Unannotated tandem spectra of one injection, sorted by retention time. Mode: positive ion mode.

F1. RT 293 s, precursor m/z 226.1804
strong (>30%): 159.068 184.076
medium (5-30%): 91.056 105.036 158.068 168.082 170.057 172.078 179.061 183.068 185.082 198.093 199.100 203.058

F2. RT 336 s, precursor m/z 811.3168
strong (>30%): 425.134 426.139
medium (5-30%): 184.078 195.043 258.142 337.235 343.134 425.199 427.134 476.038 530.274 539.824 574.081 641.855

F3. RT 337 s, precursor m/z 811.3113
strong (>30%): 425.137 426.139
medium (5-30%): 65.050 98.920 135.002 184.071 286.151 409.133 409.162 427.141 478.087 537.121 673.082 703.078

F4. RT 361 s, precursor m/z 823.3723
strong (>30%): 409.175 437.192 438.196
medium (5-30%): 84.047 120.081 201.068 256.991 282.287 297.349 340.337 368.030 386.266 399.909 727.978

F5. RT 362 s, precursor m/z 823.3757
strong (>30%): 437.194 438.205
medium (5-30%): 156.987 331.014 342.206 361.259 362.200 411.364 435.943 437.266 540.162 548.128 604.992 617.978

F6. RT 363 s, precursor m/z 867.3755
strong (>30%): 437.198 453.169 455.171
medium (5-30%): 121.084 186.160 335.700 438.199 440.754 452.005 454.176 469.180 521.981 557.978 774.193

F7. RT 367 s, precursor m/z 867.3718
strong (>30%): 453.168
medium (5-30%): 454.172 455.170
weak (<5%): 437.187 456.173

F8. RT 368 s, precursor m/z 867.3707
strong (>30%): 453.169 454.172
medium (5-30%): 455.168
weak (<5%): 437.193 456.174

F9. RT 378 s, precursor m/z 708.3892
strong (>30%): 437.193 438.199
medium (5-30%): 184.072 187.086 213.157 292.167 294.187 295.185 304.119 336.217 390.725 409.189 430.935 455.015

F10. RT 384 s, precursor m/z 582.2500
strong (>30%): 437.191
medium (5-30%): 75.942 86.099 191.076 219.045 248.086 263.081 265.071 326.807 330.876 404.014 437.266 438.196 439.206

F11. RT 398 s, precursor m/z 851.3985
strong (>30%): 437.195 438.198
medium (5-30%): 104.115 151.006 184.073 185.074 241.002 271.148 295.265 299.048 320.695 409.455 433.125 780.045

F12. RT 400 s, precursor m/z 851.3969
strong (>30%): 437.191
medium (5-30%): 104.109 184.079 186.082 235.104 414.348 435.188 435.524 438.196 443.023 681.053 719.193 743.897 796.474

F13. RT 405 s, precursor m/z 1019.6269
strong (>30%): 496.341
medium (5-30%): 104.108 184.076 333.282 497.344 498.352 518.323 519.327 569.292 570.272
weak (<5%): 229.758 448.353 568.267 696.285

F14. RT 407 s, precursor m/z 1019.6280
strong (>30%): 496.342 497.346
medium (5-30%): 70.908 104.108 339.285 478.330 496.399 498.396 501.846 518.328 519.338 520.320 568.260 585.236

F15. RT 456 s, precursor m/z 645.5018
strong (>30%): 345.237 347.217
medium (5-30%): 143.092 267.760 295.736 323.260 330.207 341.206 346.238 347.058 347.277 348.233 587.339 631.776

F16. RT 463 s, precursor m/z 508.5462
strong (>30%): 184.073 508.545
medium (5-30%): 104.108 118.090 136.036 243.086 284.290 304.008 322.313 330.241 335.969 338.214 379.173 506.833

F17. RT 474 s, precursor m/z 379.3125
strong (>30%): 379.310
medium (5-30%): 111.029 123.120 133.098 138.068 159.016 182.084 183.087 183.175 195.088 237.143 269.053 328.364 362.332

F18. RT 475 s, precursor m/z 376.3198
strong (>30%): 149.109 182.086 195.090 196.100 209.110
medium (5-30%): 109.098 121.064 135.849 186.106 194.125 199.064 215.100 232.933 318.967

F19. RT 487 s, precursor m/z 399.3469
strong (>30%): 86.100 154.954 159.114 184.074 195.178 209.121 264.267 298.273 299.285 307.239 311.293 327.306 332.744
medium (5-30%): 397.296

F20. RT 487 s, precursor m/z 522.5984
strong (>30%): 522.595
medium (5-30%): 49.985 98.985 110.072 133.096 141.097 184.072 307.295 309.026 339.292 419.229 460.381 498.302 501.791

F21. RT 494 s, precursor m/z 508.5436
strong (>30%): 508.545
medium (5-30%): 95.089 119.086 129.104 130.129 135.018 256.265 264.267 277.207 284.294 338.333 348.337 369.334 506.773

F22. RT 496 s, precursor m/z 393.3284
strong (>30%): 393.330
medium (5-30%): 109.096 120.985 123.124 132.094 149.038 163.151 184.073 249.152 264.277 304.018 330.280 331.300 353.846

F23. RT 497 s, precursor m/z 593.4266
strong (>30%): 184.072
medium (5-30%): 109.065 123.051 149.138 173.078 184.108 307.101 310.303 321.282 335.256 336.259 353.256 404.358 446.246

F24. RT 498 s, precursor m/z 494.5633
strong (>30%): 251.047 307.112 363.170 494.564
medium (5-30%): 117.008 136.930 184.072 232.899 270.311 308.114 322.344 364.212 371.267 420.325

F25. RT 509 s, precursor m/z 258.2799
strong (>30%): 175.063
medium (5-30%): 91.055 103.053 104.052 105.056 107.089 130.064 136.101 142.057 146.061 147.068 188.070 190.091 190.110

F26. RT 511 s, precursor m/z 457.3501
strong (>30%): 457.350
medium (5-30%): 149.031 168.073 174.155 184.078 221.236 230.144 239.163 279.240 295.224 312.260 326.214 333.243 421.766

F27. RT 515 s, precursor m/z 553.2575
strong (>30%): 553.256
medium (5-30%): 419.182 550.621
weak (<5%): 60.048 87.101 109.101 111.120 130.064 184.075 185.093 276.240 317.336 409.367 410.369

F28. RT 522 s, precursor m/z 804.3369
strong (>30%): 184.074 659.284
medium (5-30%): 165.112 167.044 168.040 169.113 185.079 660.287 661.613 663.606 677.278 801.687 802.690 804.331

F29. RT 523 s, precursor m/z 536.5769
strong (>30%): 397.362 536.577
medium (5-30%): 85.104 95.083 174.053 183.097 202.189 267.182 282.280 284.289 286.307 308.286 326.322 398.372

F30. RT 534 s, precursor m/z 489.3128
strong (>30%): 489.309
medium (5-30%): 119.056 136.076 184.072 186.969 201.053 244.194 264.124 313.276 317.226 385.013 391.130 457.261 487.373

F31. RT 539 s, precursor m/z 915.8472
strong (>30%): 221.175 250.177 266.175
medium (5-30%): 81.019 216.063 220.168 236.162 248.162 251.178 362.300 363.299 447.373 853.671 912.726

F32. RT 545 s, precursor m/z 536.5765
strong (>30%): 536.579
medium (5-30%): 121.070 184.076 225.115 284.297 329.222 397.368 453.502 521.398
weak (<5%): 194.017 223.147 284.335 492.550 533.346

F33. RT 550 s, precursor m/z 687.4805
strong (>30%): 327.227 549.487 685.447 687.481
medium (5-30%): 90.080 97.099 101.069 181.096 184.072 237.233 246.239 253.184 547.463 550.495

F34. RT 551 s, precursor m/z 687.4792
strong (>30%): 549.485 685.450 687.480
medium (5-30%): 121.100 135.117 175.132 184.074 302.160 327.230 332.294 381.295 547.478 548.473 550.492

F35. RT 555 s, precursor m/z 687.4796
strong (>30%): 549.488 685.458 687.482
medium (5-30%): 135.122 166.095 184.075 219.204 239.236 265.165 265.259 303.170 494.574 550.494 684.445

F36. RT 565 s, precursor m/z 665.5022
strong (>30%): 522.492 523.493 524.502 525.508 663.480 665.501
medium (5-30%): 124.997 185.074 294.284 313.274 351.211 353.224 363.113 662.474

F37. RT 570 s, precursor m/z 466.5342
strong (>30%): 466.534
medium (5-30%): 54.928 83.049 86.097 185.139 214.258 240.274 242.281 244.266 264.059 327.095 371.157 393.342 464.430

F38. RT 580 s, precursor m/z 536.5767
strong (>30%): 536.578
medium (5-30%): 284.298 285.296 533.380 534.386
weak (<5%): 97.068 117.090 194.103 210.017 223.136 259.246 264.275 433.349 520.576

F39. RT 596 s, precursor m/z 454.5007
strong (>30%): 226.251 454.501
medium (5-30%): 86.097 107.087 118.089 192.111 198.230 227.255 255.289 282.318 336.312 413.257 415.284 452.520

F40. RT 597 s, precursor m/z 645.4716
strong (>30%): 645.469
medium (5-30%): 95.083 131.090 141.105 147.120 164.006 184.107 333.207 335.224 389.245 389.281 463.463 639.039 643.512

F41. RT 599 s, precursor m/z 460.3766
strong (>30%): 418.332 460.378
medium (5-30%): 81.072 105.073 121.065 124.037 125.082 134.059 184.072 200.117 219.148 241.141 417.291 419.334

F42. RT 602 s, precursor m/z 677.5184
strong (>30%): 338.343 536.499 537.500
medium (5-30%): 122.107 122.131 140.067 179.183 186.125 227.219 297.280 492.953 538.515 674.513 675.510

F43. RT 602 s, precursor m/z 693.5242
strong (>30%): 549.487 551.502 552.513 693.532
medium (5-30%): 162.903 239.234 264.269 313.282 325.242 357.284 397.278 550.501 691.516 691.682

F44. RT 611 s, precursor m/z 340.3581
strong (>30%): 340.355
medium (5-30%): 76.005 88.076 110.085 112.113 135.092 147.091 174.055 177.026 202.090 212.235 296.147 297.134 324.264

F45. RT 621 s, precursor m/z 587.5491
strong (>30%): 587.547
medium (5-30%): 110.081 123.118 151.153 169.191 184.075 193.132 197.081 246.801 264.987 431.345 517.450 546.441 584.492

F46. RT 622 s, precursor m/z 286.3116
strong (>30%): 147.068 175.062 186.056 188.072
medium (5-30%): 95.860 107.063 118.062 123.084 132.043 146.060 174.990 176.067 189.077 200.123

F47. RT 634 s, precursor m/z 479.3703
strong (>30%): 226.254 254.282 282.313 308.112 322.349 370.343 437.373 438.372 464.519
medium (5-30%): 97.103 124.090 158.020 237.111 369.364

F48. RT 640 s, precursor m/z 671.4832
strong (>30%): 671.489
medium (5-30%): 80.114 227.124 229.147 269.170 271.131 312.316 333.200 336.229 339.277 351.249 391.249 656.493 669.462

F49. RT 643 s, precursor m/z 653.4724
strong (>30%): 653.478
medium (5-30%): 83.087 185.986 234.163 264.271 301.265 317.207 327.284 368.381 370.294 482.329 503.382 564.593 650.508

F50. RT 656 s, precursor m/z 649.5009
strong (>30%): 647.486 649.505
medium (5-30%): 86.896 174.140 176.065 193.130 200.016 287.185 333.203 335.222 337.239 340.261 630.498 646.461

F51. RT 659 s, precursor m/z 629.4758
strong (>30%): 629.477
medium (5-30%): 102.095 125.095 162.054 179.148 269.250 294.214 299.127 305.254 319.231 320.228 340.297 347.222 469.318

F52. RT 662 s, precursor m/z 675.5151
strong (>30%): 673.504 675.518
medium (5-30%): 165.110 243.167 283.264 337.234 341.315 392.254 422.346 517.436 558.025 568.299 636.534 672.487

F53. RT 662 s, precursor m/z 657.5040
strong (>30%): 655.494 657.496
medium (5-30%): 153.141 156.806 169.142 235.126 248.033 258.983 291.181 308.261 319.222 356.285 399.302 624.519

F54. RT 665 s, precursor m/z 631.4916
strong (>30%): 629.474 631.487
medium (5-30%): 101.063 132.986 177.121 281.256 287.259 291.193 319.225 339.209 339.289 347.221 493.381 605.437

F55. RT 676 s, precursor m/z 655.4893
strong (>30%): 655.490
medium (5-30%): 337.269 339.292
weak (<5%): 135.117 277.216 296.242 310.330 317.210 332.300 342.301 375.243 518.311 560.385 653.467

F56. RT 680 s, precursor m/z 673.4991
strong (>30%): 673.501
medium (5-30%): 166.082 234.027 268.959 284.295 299.145 299.217 335.217 341.301 391.245 392.373 507.025 575.430 616.601

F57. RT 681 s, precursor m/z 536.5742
strong (>30%): 536.574
medium (5-30%): 189.020 198.217 200.927 200.980 254.280 255.294 270.316 282.278 283.281 354.375 430.407 481.250 533.352

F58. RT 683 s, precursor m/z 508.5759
strong (>30%): 508.574
medium (5-30%): 240.268 254.279 256.263 256.293 264.264 282.312 283.313 284.292 308.333 354.332 371.158 492.549 505.515

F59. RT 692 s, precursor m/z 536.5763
strong (>30%): 282.281 536.580
medium (5-30%): 149.048 254.289 262.253 281.052 283.279 284.297 299.063 299.302 344.982 415.038 458.822 493.556

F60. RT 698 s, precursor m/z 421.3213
strong (>30%): 421.321
medium (5-30%): 85.076 135.096 147.093 181.098 206.083 211.089 216.923 263.829 304.129 358.317 362.177 378.194 379.199

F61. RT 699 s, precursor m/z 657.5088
strong (>30%): 655.502 657.505
medium (5-30%): 87.042 90.976 97.065 106.050 125.102 135.097 150.064 150.106 206.891 277.979 326.908 589.446

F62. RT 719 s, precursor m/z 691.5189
strong (>30%): 691.523
medium (5-30%): 139.032 189.163 422.325 450.294 522.602 549.485 551.503 557.034 604.517 688.529 688.673 689.568 689.682

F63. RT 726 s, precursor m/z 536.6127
strong (>30%): 536.610
medium (5-30%): 132.987 142.960 221.069 243.947 268.266 280.238 282.278 284.334 286.102 290.798 336.372 382.373 503.292

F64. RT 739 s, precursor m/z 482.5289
strong (>30%): 480.551 482.529
medium (5-30%): 111.080 226.252 233.276 254.287 258.283 282.316 296.968 412.303 434.873 450.983 464.525 465.522

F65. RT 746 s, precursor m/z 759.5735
strong (>30%): 184.075
medium (5-30%): 89.062 101.069 126.102 133.092 158.969 192.065 198.977 226.954 415.208 420.874 461.364 559.370 757.557

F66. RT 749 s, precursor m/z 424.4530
strong (>30%): 424.454
medium (5-30%): 90.976 102.091 105.008 109.100 148.009 200.131 200.202 226.249 228.232 229.033 254.309 256.264 354.210

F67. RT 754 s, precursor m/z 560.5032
strong (>30%): 560.508
medium (5-30%): 90.982 147.014 184.987 190.015 233.033 251.136 285.268 291.282 310.300 325.981 352.032 517.395 558.572

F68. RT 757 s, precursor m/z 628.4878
strong (>30%): 560.499 561.506
medium (5-30%): 148.023 177.166 206.911 216.922 267.101 282.313 295.894 376.020 401.274 533.286 559.029 575.343

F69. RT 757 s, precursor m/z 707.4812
strong (>30%): 639.494 640.501 641.511 705.539
medium (5-30%): 95.085 184.012 184.075 286.181 352.117 389.896 558.071 571.482 577.428 642.509

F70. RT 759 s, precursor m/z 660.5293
strong (>30%): 660.521
medium (5-30%): 124.090 133.085 158.969 192.997 282.285 311.187 322.242 334.201 341.292 382.350 399.144 436.841 523.477

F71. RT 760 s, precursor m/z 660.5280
strong (>30%): 104.012 226.958 660.529
medium (5-30%): 120.988 158.967 216.923 264.266 269.224 280.019 283.265 523.478 657.458 658.519 658.582

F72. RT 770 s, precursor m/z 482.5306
strong (>30%): 480.552 482.531
medium (5-30%): 224.167 226.257 240.274 242.289 248.130 254.284 258.280 259.284 269.301 464.521
weak (<5%): 113.132 162.048

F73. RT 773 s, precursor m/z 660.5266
strong (>30%): 191.022 319.242 375.251 495.265 496.269 551.325 591.485 607.396 660.523
medium (5-30%): 60.926 176.036 176.070 280.914 362.935

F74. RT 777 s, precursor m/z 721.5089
strong (>30%): 685.437
medium (5-30%): 122.103 158.964 190.020 226.956 239.242 278.281 395.028 495.272 542.488 551.321 577.513 578.519 686.450

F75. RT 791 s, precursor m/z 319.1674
strong (>30%): 213.113 237.118 319.168
medium (5-30%): 148.103 149.034 157.077 182.895 198.086 236.151 238.123 239.110 261.109 262.134 278.138

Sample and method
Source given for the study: Homo sapiens
Acquired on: maXis
Preparation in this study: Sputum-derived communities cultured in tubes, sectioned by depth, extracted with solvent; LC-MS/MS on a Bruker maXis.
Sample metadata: treatment: untreated; material: sputum culture section
Data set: 3D WinCF Tubes
Accession: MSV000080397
